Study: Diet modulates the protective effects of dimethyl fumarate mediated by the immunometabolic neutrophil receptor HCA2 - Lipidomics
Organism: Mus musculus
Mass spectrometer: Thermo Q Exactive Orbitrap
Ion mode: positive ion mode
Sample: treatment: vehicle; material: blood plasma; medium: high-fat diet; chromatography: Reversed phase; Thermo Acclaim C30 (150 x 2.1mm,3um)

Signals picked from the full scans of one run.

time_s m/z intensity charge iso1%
265 491.370 2.3e5 1 43
265 431.384 2.0e5 - -
265 538.343 2.0e5 - -
265 738.506 1.7e5 1 56
265 535.334 1.6e5 - -
266 362.302 8.6e5 1 21
266 710.197 5.3e5 1 56
266 564.402 3.9e5 1 25
266 250.177 3.3e5 - -
266 425.285 2.5e5 - -
266 334.308 2.2e5 - -
266 876.663 1.6e5 - -
268 832.636 2.3e5 - -
270 678.471 1.6e6 1 44
270 788.610 3.6e5 1 43
270 584.429 3.3e5 1 30
270 700.453 2.4e5 1 35
270 529.371 1.9e5 1 27
270 468.345 1.8e5 - -
270 365.266 1.7e5 - -
272 628.434 2.8e5 - -
273 744.584 3.4e5 1 44
273 503.329 3.0e5 1 32
273 456.405 2.6e5 1 33
273 393.297 1.7e5 - -
275 562.424 6.0e5 1 35
275 672.461 3.0e5 1 46
275 328.321 2.0e5 - -
275 547.293 1.7e5 - -
277 700.558 3.5e5 1 42
278 656.531 3.7e5 - -
278 629.439 1.7e5 1 34
280 955.591 1.5e6 1 59
280 971.565 5.5e5 1 58
280 525.311 1.9e5 - -
280 714.471 1.7e5 - -
281 546.353 5.7e6 1 29
281 720.458 2.0e6 1 41
281 950.637 2.0e6 1 66
281 727.502 1.4e6 1 37
281 617.475 1.3e6 1 39
281 698.476 1.3e6 1 43
281 487.279 1.3e6 1 26
281 518.322 1.2e6 1 23
281 615.460 1.2e6 1 37
281 705.520 9.2e5 1 40
281 544.339 8.5e5 - -
281 455.334 7.2e5 - -
281 495.342 7.2e5 - -
281 639.457 6.9e5 1 39
281 542.322 6.9e5 1 29
281 577.483 6.6e5 1 41
281 894.400 5.7e5 - -
281 637.442 5.2e5 1 47
281 694.442 4.3e5 1 42
281 517.387 4.3e5 1 39
281 718.245 3.9e5 1 52
281 612.504 3.7e5 - -
281 459.248 3.7e5 - -
281 517.325 3.5e5 - -
281 742.439 3.2e5 - -
281 539.369 2.8e5 - -
281 584.405 2.6e5 1 49
281 632.171 2.6e5 - -
281 339.154 2.5e5 - -
281 562.327 2.0e5 - -
281 704.486 1.9e5 1 36
281 1184.725 1.8e5 - -
281 749.484 1.8e5 - -
281 483.248 1.7e5 - -
281 808.583 1.5e5 1 43
283 790.559 1.3e6 1 49
283 812.542 7.4e5 1 50
283 587.428 4.0e5 - -
283 597.449 3.6e5 1 49
283 541.386 3.1e5 - -
283 566.322 2.7e5 - -
283 453.318 2.7e5 - -
283 619.431 2.7e5 1 38
283 816.574 2.6e5 1 39
283 782.569 2.3e5 1 46
283 543.403 2.1e5 - -
283 780.552 1.9e5 - -
283 633.470 1.8e5 - -
283 569.419 1.8e5 - -
283 684.397 1.8e5 1 33
283 589.444 1.6e5 - -
283 613.444 1.6e5 - -
286 568.478 2.6e5 - -
286 519.403 2.0e5 - -
288 600.400 3.0e6 1 34
288 515.311 2.1e6 1 28
288 590.358 6.9e5 1 30
288 541.325 4.3e5 - -
288 838.559 4.2e5 1 45
288 641.463 4.1e5 1 46
288 332.292 2.4e5 - -
288 708.481 2.0e5 - -
288 860.540 1.7e5 - -
289 578.417 5.8e6 1 32
289 310.310 8.9e5 1 24
289 788.544 8.2e5 1 54
289 534.392 5.4e5 1 31
289 642.372 5.3e5 1 29
289 619.613 4.6e5 1 44
289 619.481 4.1e5 1 34
289 810.526 3.8e5 1 42
289 524.451 3.0e5 - -
289 836.541 2.7e5 1 45
289 725.519 1.8e5 1 46
289 710.359 1.6e5 - -
289 703.541 1.6e5 - -
291 413.266 1.1e6 1 26
291 379.281 4.9e5 1 24
291 702.213 4.7e5 1 67
293 480.426 2.6e5 - -
293 645.496 2.1e5 1 41
293 871.350 1.7e5 - -
297 393.297 2.5e6 1 25
297 412.320 1.8e5 - -
297 371.315 1.7e5 - -
297 409.271 1.7e5 - -
298 818.520 2.1e5 - -
300 1006.661 2.4e6 1 66
300 604.433 2.3e6 1 37
300 1011.615 1.9e6 1 65
300 1027.590 5.4e5 1 69
300 336.325 3.9e5 - -
300 626.415 3.6e5 1 28
300 511.376 2.7e5 1 31
300 1013.402 2.4e5 - -
300 401.341 2.3e5 - -
300 358.307 2.0e5 - -
300 827.123 1.9e5 - -
300 783.233 1.9e5 - -
300 836.330 1.7e5 - -
300 800.707 1.7e5 - -
300 818.318 1.6e5 - -
300 810.115 1.6e5 - -
300 835.929 1.6e5 - -
301 999.576 2.1e6 1 64
301 473.317 1.4e6 1 33
301 552.309 1.1e6 1 33
301 369.351 9.5e5 1 30
301 579.270 8.9e5 1 29
301 1067.563 7.3e5 1 60
301 1487.868 5.7e5 1 96
301 495.299 5.2e5 1 34
301 814.560 4.3e5 1 48
301 1135.551 3.9e5 1 55
301 368.424 3.0e5 - -
301 715.245 2.9e5 1 34
301 994.622 2.5e5 - -
301 1057.535 2.3e5 - -
301 443.102 2.3e5 - -
301 800.909 1.9e5 - -
301 836.129 1.8e5 - -
301 1084.552 1.7e5 - -
301 1203.541 1.7e5 1 61
301 1034.660 1.6e5 - -
302 511.282 1.2e6 1 32
302 647.257 7.7e5 1 33
302 631.164 5.8e5 1 56
302 700.234 2.9e5 1 48
302 809.513 2.1e5 - -
302 809.713 1.9e5 - -
302 661.273 1.7e5 - -
305 484.379 2.3e5 - -
307 489.313 2.4e5 - -
307 736.212 2.1e5 - -
307 783.298 1.6e5 - -
312 980.383 3.0e5 - -
312 969.377 2.9e5 - -
312 1001.894 2.4e5 2 116
312 930.338 1.9e5 - -
312 1035.415 1.8e5 - -
312 937.578 1.7e5 1 81
312 897.318 1.7e5 2 69
313 955.570 4.8e6 1 60
313 934.641 4.8e6 1 62
313 939.596 4.6e6 1 64
313 426.336 2.5e5 - -
313 948.720 2.3e5 1 52
313 976.668 1.9e5 - -
313 919.583 1.8e5 - -
313 886.563 1.8e5 - -
313 871.552 1.7e5 - -
313 886.312 1.6e5 2 67
313 919.331 1.5e5 2 80
314 904.694 3.3e5 1 44
314 536.408 2.9e5 1 38
314 935.854 2.4e5 - -
314 1023.907 2.3e5 2 117
314 875.558 2.3e5 1 51
314 853.540 2.2e5 - -
314 979.629 2.0e5 - -
314 968.623 2.0e5 - -
314 897.567 2.0e5 - -
314 935.602 1.9e5 - -
316 979.881 3.0e5 - -
